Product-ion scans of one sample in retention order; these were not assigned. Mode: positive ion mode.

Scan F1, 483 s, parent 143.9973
56.9653  14% | 70.0130  17% | 79.0182  100% | 81.0146  5%
84.9599  40% | 88.0233  42% | 102.9705  8% | 120.0240  5%
121.9666  31% | 122.0196  9%

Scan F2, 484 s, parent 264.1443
84.9599  6% | 122.0717  100% | 144.0484  23% | 172.9528  26%
182.9032  8% | 190.9637  7% | 195.9690  6% | 237.9090  6%
242.8919  7%

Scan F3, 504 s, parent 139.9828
56.9653  8% | 70.0130  17% | 72.9375  19% | 79.0181  100%
84.9599  54% | 88.0233  49% | 90.9478  9% | 102.9705  10%
113.9641  19% | 120.0240  12%

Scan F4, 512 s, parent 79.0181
53.0028  6% | 56.9654  100% | 58.5052  5% | 60.0450  6%
63.9982  6% | 67.5103  27% | 76.5155  13% | 79.0215  7%

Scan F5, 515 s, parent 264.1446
84.9599  16% | 122.0717  100% | 144.0484  25% | 154.9419  9%
172.9525  27% | 182.9029  6% | 190.9637  9% | 195.9692  20%
242.8918  8% | 242.9079  6%

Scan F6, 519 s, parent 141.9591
56.9653  8% | 70.0130  19% | 79.0181  100% | 84.9599  11%
88.0233  40% | 120.0240  5%

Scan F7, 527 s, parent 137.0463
56.9653  100% | 72.9375  8% | 74.0968  11% | 80.9453  9%
97.9915  7% | 98.9844  9% | 113.9641  7% | 115.9704  5%
116.9665  53% | 116.9722  13%

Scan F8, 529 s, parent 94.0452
67.0547  8% | 71.0295  100% | 72.0282  15% | 80.0347  16%

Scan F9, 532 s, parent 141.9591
56.9653  9% | 70.0129  18% | 79.0181  100% | 84.9599  9%
88.0233  40% | 120.0240  4%

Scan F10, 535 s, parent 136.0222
56.9653  100% | 72.9375  8% | 80.9453  5% | 97.9916  6%
113.9641  10% | 114.9713  5% | 115.9704  6% | 116.9665  30%
116.9722  7% | 131.9748  5%

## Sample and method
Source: Mus musculus
Mass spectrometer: Q-Exactive
Preparation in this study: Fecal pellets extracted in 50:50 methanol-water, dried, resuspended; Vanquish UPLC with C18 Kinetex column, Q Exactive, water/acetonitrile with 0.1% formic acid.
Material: feces
Title: assorted dataset
